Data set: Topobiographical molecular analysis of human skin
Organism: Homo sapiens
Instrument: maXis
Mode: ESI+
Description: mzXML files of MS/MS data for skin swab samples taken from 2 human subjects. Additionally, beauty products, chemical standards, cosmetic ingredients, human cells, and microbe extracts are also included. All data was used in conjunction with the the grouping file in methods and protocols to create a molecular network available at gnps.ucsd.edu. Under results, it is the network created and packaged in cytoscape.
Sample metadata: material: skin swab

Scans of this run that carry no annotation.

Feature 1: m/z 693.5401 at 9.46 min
115.0747; 2 | 115.1114; 7 | 117.0915; 7 | 173.1532; 10 | 174.1533; 2 | 175.1354; 2 | 217.1837; 2 | 231.1958; 5 | 233.1740; 5 | 234.1769; 2 | 255.2338; 2 | 263.2367; 2 | 269.7190; 2 | 280.2644; 3 | 289.2436; 2 | 298.7385; 2 | 365.1336; 3 | 666.8123; 2 | 667.4664; 2 | 685.0131; 6 | 685.5182; 10 | 686.0203; 3 | 686.5234; 2 | 688.0005; 2 | 690.4757; 1 | 691.8366; 1 | 693.5331; 100

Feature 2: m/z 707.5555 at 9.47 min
115.1128; 13 | 117.0987; 9 | 141.1085; 10 | 174.0600; 10 | 233.1730; 7 | 263.2350; 9 | 269.7128; 8 | 270.7096; 11 | 280.2634; 17 | 283.2559; 8 | 299.0634; 8 | 319.2451; 10 | 323.2943; 15 | 337.3450; 8 | 365.1377; 100 | 366.1366; 27 | 370.8302; 8 | 397.3849; 8 | 495.2675; 11 | 525.9022; 9 | 551.3297; 20 | 643.5129; 9 | 663.4250; 11 | 664.4547; 8 | 675.2967; 8 | 692.6605; 27 | 693.6301; 9 | 703.5052; 14 | 704.4805; 10 | 704.5479; 8 | 704.6553; 8 | 704.8626; 11 | 704.9910; 14 | 705.4898; 13 | 706.0302; 11 | 707.5457; 49

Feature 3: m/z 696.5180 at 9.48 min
115.1123; 10 | 117.0905; 8 | 173.1548; 17 | 175.1309; 3 | 185.1347; 2 | 231.1969; 7 | 232.1917; 2 | 233.1752; 5 | 270.2204; 3 | 289.2372; 3 | 370.2718; 2 | 371.2393; 2 | 685.0189; 9 | 685.5178; 7 | 687.4952; 4 | 693.5312; 100 | 693.6551; 2 | 694.0354; 86 | 694.5350; 58 | 696.5100; 83

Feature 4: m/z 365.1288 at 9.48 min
107.9663; 92 | 121.0668; 100 | 148.0842; 84 | 165.0185; 76 | 243.0929; 96 | 325.2016; 76

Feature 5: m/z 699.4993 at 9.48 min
173.1527; 8 | 231.1961; 3 | 427.2986; 3 | 429.2863; 3 | 445.3155; 2 | 687.4867; 4 | 687.9918; 8 | 695.5256; 3 | 695.9211; 3 | 696.0089; 64 | 696.5103; 100 | 697.0128; 44 | 697.5151; 17 | 699.4906; 26

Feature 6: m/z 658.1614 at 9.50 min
115.1107; 16 | 117.0916; 26 | 157.1189; 7 | 173.1537; 38 | 174.1578; 11 | 175.1347; 18 | 231.1958; 11 | 232.1913; 8 | 233.1733; 44 | 269.7199; 18 | 270.2212; 9 | 289.2411; 7 | 292.2192; 6 | 298.7393; 30 | 299.2457; 20 | 299.7404; 11 | 308.2426; 7 | 321.2560; 12 | 322.9052; 8 | 327.7595; 9 | 328.2600; 8 | 347.2787; 10 | 356.7832; 14 | 360.2836; 10 | 385.8017; 7 | 463.3627; 9 | 518.3950; 7 | 656.1628; 90 | 656.4995; 100

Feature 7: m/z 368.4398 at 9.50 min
165.0926; 15 | 244.1001; 12 | 285.0323; 12 | 355.0750; 11 | 365.1288; 14 | 366.1386; 100

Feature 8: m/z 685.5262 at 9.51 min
101.0947; 12 | 115.1109; 30 | 117.0932; 19 | 159.1376; 11 | 173.1539; 77 | 174.1425; 11 | 175.1327; 15 | 185.1321; 16 | 231.1955; 28 | 233.1723; 26 | 243.1784; 21 | 251.1886; 11 | 269.7179; 24 | 289.2344; 13 | 291.2180; 11 | 298.7393; 11 | 301.7170; 14 | 309.2260; 12 | 327.7608; 18 | 356.7803; 14 | 405.3204; 12 | 425.2928; 10 | 429.2833; 12 | 485.3506; 10 | 496.2580; 11 | 682.4875; 13 | 683.4949; 12 | 683.5435; 11 | 683.8297; 13 | 685.5226; 100

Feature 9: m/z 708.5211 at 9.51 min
115.1076; 11 | 173.1557; 19 | 174.1599; 13 | 233.1718; 17 | 243.1785; 15 | 269.7163; 11 | 280.1828; 10 | 299.8791; 11 | 307.1122; 10 | 327.0776; 39 | 347.2833; 15 | 349.2692; 11 | 365.1366; 90 | 366.1434; 31 | 367.1354; 11 | 379.2974; 10 | 383.1409; 34 | 384.1380; 11 | 437.2454; 11 | 439.2023; 68 | 440.2116; 11 | 495.2663; 31 | 547.9549; 11 | 563.3970; 15 | 607.3929; 19 | 663.4548; 100 | 664.4561; 38 | 665.4612; 11 | 677.4949; 13 | 692.6613; 11 | 693.6572; 11 | 699.0280; 11 | 705.5134; 11 | 706.4780; 26 | 706.9766; 19 | 708.5200; 64

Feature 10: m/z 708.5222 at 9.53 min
115.1096; 8 | 117.0906; 24 | 141.0591; 8 | 173.1543; 23 | 203.1613; 7 | 214.1336; 8 | 231.1970; 32 | 233.1722; 12 | 279.2551; 8 | 284.2408; 8 | 291.2227; 8 | 325.2232; 7 | 327.0766; 10 | 328.0775; 12 | 347.2767; 12 | 365.1350; 70 | 366.1371; 20 | 383.1411; 45 | 384.1368; 13 | 397.2782; 8 | 405.3167; 13 | 429.9631; 8 | 439.2026; 55 | 439.3514; 10 | 440.2111; 25 | 495.2624; 25 | 496.2708; 16 | 505.7555; 7 | 607.3947; 8 | 663.4541; 100 | 664.4519; 29 | 665.4586; 17 | 692.6420; 9 | 701.3401; 7 | 706.4702; 18 | 706.9773; 20

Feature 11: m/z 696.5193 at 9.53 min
115.1111; 41 | 117.0916; 15 | 173.1532; 100 | 174.1568; 15 | 175.1332; 15 | 185.1340; 12 | 214.1551; 41 | 231.1946; 40 | 232.1978; 10 | 233.1750; 20 | 241.1995; 10 | 243.1768; 39 | 269.7201; 30 | 270.2203; 12 | 272.1982; 24 | 272.6949; 7 | 289.2360; 29 | 298.7414; 21 | 299.2404; 11 | 301.2181; 14 | 301.7197; 8 | 328.2648; 8 | 330.2374; 9 | 347.2778; 13 | 405.3199; 10 | 685.0157; 18 | 685.5174; 10 | 687.4938; 8 | 688.0012; 9 | 693.5323; 28 | 694.0348; 42 | 694.5344; 11

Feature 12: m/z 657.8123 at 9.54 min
115.1109; 9 | 117.0906; 30 | 157.1221; 10 | 173.1544; 55 | 174.1539; 11 | 175.1322; 18 | 231.1957; 25 | 233.1753; 52 | 234.1800; 13 | 269.7189; 20 | 270.2207; 15 | 270.7294; 10 | 289.2390; 20 | 291.2137; 14 | 298.7398; 40 | 301.9111; 17 | 321.2479; 12 | 327.7596; 20 | 328.2629; 10 | 330.2384; 11 | 342.2609; 13 | 342.9223; 9 | 356.7780; 9 | 359.9490; 11 | 386.2980; 11 | 394.8054; 9 | 399.3098; 9 | 405.3233; 20 | 407.2933; 10 | 444.3563; 11 | 530.9116; 9 | 656.1625; 100 | 657.8160; 25

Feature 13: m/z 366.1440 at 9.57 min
128.1391; 6 | 185.1161; 6 | 244.1067; 6 | 309.1320; 6 | 366.1411; 100

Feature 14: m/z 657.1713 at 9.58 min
115.1122; 42 | 117.0918; 49 | 173.1530; 100 | 174.1565; 21 | 175.1323; 28 | 231.1930; 29 | 232.2014; 22 | 233.1750; 74 | 241.2026; 22 | 250.1961; 29 | 269.7173; 50 | 270.2230; 23 | 291.2170; 28 | 298.7398; 32 | 299.7452; 18 | 311.2175; 22 | 321.2523; 25 | 327.7621; 43 | 328.2726; 20 | 336.7671; 21 | 347.2794; 26 | 356.7832; 26 | 359.9483; 22 | 360.2805; 23 | 380.9539; 38 | 394.8087; 22 | 398.6504; 18 | 443.3325; 28 | 443.8368; 24 | 456.6849; 28 | 487.3173; 17 | 657.1661; 48

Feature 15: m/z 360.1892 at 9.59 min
91.0525; 5 | 105.0333; 36 | 107.9674; 3 | 129.0543; 5 | 134.9888; 5 | 158.9671; 5 | 163.0760; 100 | 164.0764; 11 | 226.9453; 5 | 357.9840; 5

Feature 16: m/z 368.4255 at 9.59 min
129.9847; 7 | 181.1073; 6 | 182.8936; 6 | 217.0880; 6 | 244.0968; 4 | 284.8075; 5 | 284.9988; 6 | 324.3258; 9 | 325.3307; 5 | 333.7870; 6 | 366.1385; 43 | 368.4237; 100

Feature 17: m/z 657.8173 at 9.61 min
115.1106; 26 | 117.0914; 26 | 159.1363; 9 | 173.1532; 41 | 175.1323; 22 | 214.1586; 11 | 231.1958; 23 | 233.1736; 36 | 234.1739; 14 | 250.1991; 9 | 269.7200; 22 | 270.2238; 18 | 272.1963; 15 | 289.2409; 6 | 291.2126; 7 | 298.7412; 21 | 301.2196; 7 | 327.7592; 18 | 328.2622; 11 | 336.7709; 9 | 347.2723; 10 | 356.7789; 10 | 359.2590; 6 | 359.9488; 12 | 365.7815; 6 | 385.8001; 11 | 399.3270; 7 | 417.9858; 8 | 437.6751; 7 | 655.4981; 10 | 656.1641; 100 | 657.8136; 23

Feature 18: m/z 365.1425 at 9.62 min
129.9865; 28 | 195.1680; 26 | 197.9693; 27 | 199.2217; 28 | 243.0996; 100 | 250.9438; 31 | 252.8813; 26 | 282.9684; 26 | 363.1786; 26 | 363.2177; 27

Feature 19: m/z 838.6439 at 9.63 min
101.0987; 9 | 115.0787; 11 | 115.1105; 17 | 117.0914; 26 | 118.0957; 10 | 141.1086; 9 | 173.1537; 35 | 174.1519; 9 | 175.1592; 9 | 176.1411; 9 | 185.1347; 10 | 192.1632; 9 | 203.1669; 10 | 221.1492; 11 | 233.1767; 15 | 291.2290; 9 | 309.7085; 11 | 321.2234; 9 | 323.3184; 11 | 349.2505; 10 | 601.4308; 9 | 616.8668; 10 | 703.4581; 10 | 704.6134; 9 | 767.9937; 9 | 783.5378; 11 | 783.8713; 16 | 831.1270; 9 | 838.6366; 100

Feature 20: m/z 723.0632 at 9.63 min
93.0726; 14 | 117.0880; 12 | 117.1224; 12 | 119.0914; 15 | 173.1542; 12 | 174.1555; 28 | 175.1314; 12 | 232.2057; 12 | 269.7227; 14 | 281.0653; 12 | 281.2686; 12 | 283.2583; 14 | 299.2561; 12 | 341.2343; 14 | 411.9586; 15 | 424.3214; 13 | 446.7206; 12 | 463.3362; 14 | 469.8769; 12 | 535.4747; 12 | 648.4907; 13 | 667.1072; 12 | 667.8264; 13 | 705.4950; 12 | 714.0220; 14 | 719.2865; 12 | 719.8091; 16 | 719.8665; 12 | 720.7963; 24 | 720.8497; 13 | 721.3175; 100 | 721.5536; 25

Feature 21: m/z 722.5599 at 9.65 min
109.1034; 7 | 115.1109; 6 | 116.1112; 7 | 157.1230; 6 | 159.1390; 7 | 173.1528; 25 | 233.1749; 6 | 234.1821; 5 | 302.2213; 6 | 367.2784; 8 | 369.2642; 6 | 485.3446; 6 | 501.4767; 6 | 519.3441; 7 | 522.2478; 6 | 532.3647; 6 | 714.0558; 10 | 714.2566; 7 | 714.5609; 6 | 719.0254; 6 | 719.5800; 6 | 719.9960; 6 | 720.3108; 6 | 722.5553; 100

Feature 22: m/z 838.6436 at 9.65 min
99.0799; 7 | 115.1103; 6 | 117.0918; 6 | 118.0970; 8 | 133.0738; 8 | 159.1339; 6 | 173.1531; 11 | 174.1564; 6 | 175.1333; 7 | 176.1359; 7 | 217.1905; 6 | 231.1939; 17 | 233.1711; 8 | 252.1894; 7 | 313.2032; 7 | 316.1198; 6 | 369.2626; 6 | 496.3343; 7 | 519.4165; 7 | 543.3755; 7 | 554.5318; 6 | 735.5198; 7 | 779.5468; 7 | 792.5455; 6 | 795.5620; 6 | 826.6440; 6 | 830.1212; 7 | 833.1102; 6 | 834.5053; 7 | 836.2522; 6 | 838.6357; 100

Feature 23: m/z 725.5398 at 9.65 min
115.1127; 7 | 117.0919; 4 | 173.1523; 18 | 219.2139; 4 | 231.1954; 7 | 233.1671; 5 | 269.7181; 5 | 289.2346; 5 | 298.7439; 5 | 308.2512; 5 | 312.2258; 8 | 327.7558; 4 | 444.8527; 4 | 486.7955; 5 | 563.4062; 4 | 656.5964; 4 | 666.7890; 5 | 714.0504; 9 | 714.5384; 10 | 715.0547; 7 | 717.0149; 5 | 721.3104; 8 | 722.0542; 7 | 722.3206; 5 | 722.5515; 100 | 722.9064; 5 | 723.0524; 85 | 723.5534; 41 | 723.7418; 6 | 725.5307; 55

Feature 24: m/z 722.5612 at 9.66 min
115.1125; 10 | 117.0904; 9 | 173.1547; 13 | 175.1338; 4 | 231.1957; 9 | 233.1757; 4 | 269.7202; 4 | 291.2101; 4 | 307.7488; 3 | 369.2630; 4 | 405.3249; 3 | 463.3407; 3 | 599.2730; 4 | 667.1383; 3 | 714.0420; 10 | 714.5376; 10 | 715.0433; 5 | 716.5099; 3 | 719.5004; 4 | 720.4657; 3 | 720.5443; 4 | 722.5534; 100

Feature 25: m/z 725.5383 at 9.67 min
108.0830; 3 | 115.1114; 8 | 117.0928; 8 | 173.1517; 10 | 174.1572; 10 | 231.1945; 10 | 233.1753; 4 | 270.2194; 3 | 369.2630; 4 | 389.2707; 3 | 411.9588; 3 | 487.3156; 3 | 489.3299; 3 | 530.9025; 3 | 666.7840; 3 | 714.0358; 6 | 714.5495; 7 | 715.5414; 4 | 721.5411; 3 | 721.8699; 3 | 722.3383; 4 | 722.4389; 3 | 722.5514; 100 | 723.0557; 95 | 723.1866; 5 | 723.5559; 41 | 725.5317; 51

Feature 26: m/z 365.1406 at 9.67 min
233.2309; 2 | 243.0958; 2 | 363.1401; 2 | 365.1364; 100

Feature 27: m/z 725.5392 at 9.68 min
115.0767; 4 | 115.1109; 9 | 117.0918; 6 | 173.1536; 12 | 174.1599; 3 | 175.1316; 7 | 231.1930; 5 | 232.1974; 3 | 233.1756; 7 | 243.1808; 4 | 289.2301; 4 | 311.2167; 4 | 328.2627; 5 | 347.2772; 3 | 621.4144; 3 | 714.0448; 11 | 714.5379; 12 | 715.0408; 6 | 715.5505; 5 | 716.5076; 4 | 717.0464; 3 | 722.0377; 3 | 722.2574; 4 | 722.3239; 3 | 722.5526; 100 | 723.0552; 86 | 723.3148; 4 | 723.5562; 58 | 725.5336; 70

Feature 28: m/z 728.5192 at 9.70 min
147.1205; 3 | 157.1289; 3 | 173.1534; 10 | 185.1307; 4 | 231.1972; 7 | 243.1846; 4 | 272.1937; 5 | 301.2225; 4 | 330.2401; 3 | 445.3069; 5 | 561.4072; 3 | 563.3759; 4 | 716.4978; 5 | 720.3375; 3 | 723.5641; 3 | 724.3826; 4 | 724.5657; 8 | 724.9476; 3 | 725.0276; 79 | 725.1766; 6 | 725.5298; 100 | 726.0341; 59 | 726.5317; 20 | 726.6044; 4 | 726.6651; 5

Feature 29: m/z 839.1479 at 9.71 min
115.0766; 4 | 115.1123; 16 | 117.0939; 8 | 173.1537; 15 | 175.1362; 7 | 176.1341; 5 | 231.1953; 10 | 233.1786; 8 | 289.2425; 5 | 327.7702; 5 | 369.2701; 4 | 371.2511; 6 | 429.2873; 5 | 443.8427; 5 | 446.3258; 5 | 540.4227; 4 | 689.0474; 4 | 737.4924; 6 | 795.5652; 4 | 802.0554; 6 | 830.1346; 4 | 830.6331; 7 | 830.7534; 6 | 834.6719; 4 | 836.3615; 5 | 836.6369; 4 | 837.1038; 4 | 837.2666; 5 | 839.1388; 100

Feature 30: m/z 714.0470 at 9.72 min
115.1109; 30 | 173.1536; 100 | 175.1317; 27 | 214.1566; 18 | 231.1950; 34 | 233.1744; 34 | 241.0281; 20 | 269.7184; 18 | 272.1900; 17 | 272.6987; 18 | 289.2408; 24 | 291.2200; 21 | 292.2195; 18 | 298.7435; 55 | 301.2332; 18 | 301.7387; 22 | 307.7624; 20 | 311.2917; 17 | 327.7641; 19 | 328.2680; 29 | 330.2292; 17 | 336.7666; 20 | 337.7722; 17 | 349.2588; 24 | 356.7863; 17 | 357.7932; 23 | 368.7693; 19 | 415.3156; 18 | 484.3634; 17 | 484.8536; 16 | 710.4881; 16 | 712.4878; 16

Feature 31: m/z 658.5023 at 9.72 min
115.1115; 37 | 117.0910; 44 | 173.1520; 78 | 174.1536; 12 | 175.1318; 52 | 185.1342; 15 | 203.1608; 10 | 214.1547; 12 | 231.1942; 45 | 232.1969; 12 | 233.1749; 100 | 243.1749; 13 | 250.2006; 20 | 261.2040; 15 | 262.2036; 11 | 269.7186; 57 | 272.1988; 21 | 289.2371; 41 | 290.2256; 17 | 291.2166; 16 | 298.7403; 56 | 299.7317; 13 | 301.2197; 18 | 327.7592; 27 | 347.2769; 14 | 356.7802; 11 | 385.8010; 16 | 405.3241; 15 | 407.2994; 18 | 444.3355; 11 | 463.3599; 11 | 464.3688; 11 | 465.3477; 11 | 480.4004; 11 | 598.4611; 11 | 656.4922; 12

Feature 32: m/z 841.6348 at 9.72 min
115.1101; 7 | 117.0912; 15 | 131.1108; 4 | 173.1531; 24 | 175.1528; 4 | 185.1399; 5 | 212.1798; 5 | 232.1964; 4 | 233.1797; 7 | 250.2008; 4 | 269.7094; 5 | 292.2195; 5 | 371.2453; 8 | 444.3030; 4 | 474.3129; 4 | 487.3288; 5 | 730.0917; 6 | 735.5257; 5 | 810.9301; 4 | 830.1049; 4 | 833.6487; 5 | 838.0517; 6 | 838.6369; 64 | 838.7493; 6 | 839.1362; 100 | 839.3264; 5 | 839.6347; 52

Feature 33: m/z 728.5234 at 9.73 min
114.9102; 2 | 115.1131; 3 | 117.0879; 3 | 173.1534; 9 | 231.1963; 5 | 232.1964; 3 | 255.2419; 3 | 301.2125; 2 | 311.2198; 3 | 369.2505; 3 | 446.3084; 3 | 485.3464; 5 | 503.3397; 2 | 543.3995; 2 | 601.4153; 2 | 619.4385; 3 | 716.5069; 3 | 717.0181; 3 | 718.5100; 2 | 723.5204; 2 | 724.5217; 4 | 724.5663; 4 | 725.0312; 74 | 725.4415; 3 | 725.5312; 100 | 726.0314; 46 | 726.4222; 2 | 726.5344; 18 | 728.5159; 20

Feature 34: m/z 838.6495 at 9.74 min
97.0636; 12 | 115.1125; 24 | 117.0905; 45 | 133.0874; 13 | 173.1534; 100 | 174.1557; 13 | 175.1581; 16 | 231.1971; 34 | 233.1750; 16 | 249.2018; 16 | 255.1562; 13 | 272.6954; 13 | 365.7935; 12 | 367.2628; 12 | 429.2764; 21 | 659.4788; 12 | 661.5006; 14 | 751.0840; 12 | 784.5776; 13 | 831.9964; 12 | 834.3033; 14 | 835.5491; 12 | 835.9178; 12 | 836.7172; 18

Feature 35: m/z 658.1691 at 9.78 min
115.1120; 17 | 117.0907; 43 | 173.1528; 55 | 175.1350; 17 | 231.1942; 14 | 232.1833; 9 | 233.1740; 30 | 241.1998; 8 | 250.2027; 11 | 269.7203; 31 | 272.1976; 11 | 291.2164; 24 | 298.7386; 16 | 299.2454; 15 | 302.2505; 11 | 327.7604; 17 | 328.2598; 7 | 330.2454; 9 | 331.2601; 8 | 347.2773; 14 | 356.7813; 23 | 360.2841; 11 | 379.3030; 15 | 405.3203; 11 | 406.3282; 8 | 407.2980; 7 | 424.3272; 7 | 446.3174; 8 | 472.8682; 8 | 473.3626; 9 | 501.8837; 8 | 539.4265; 7 | 655.0757; 7 | 656.1623; 100 | 656.3447; 7 | 656.4961; 77
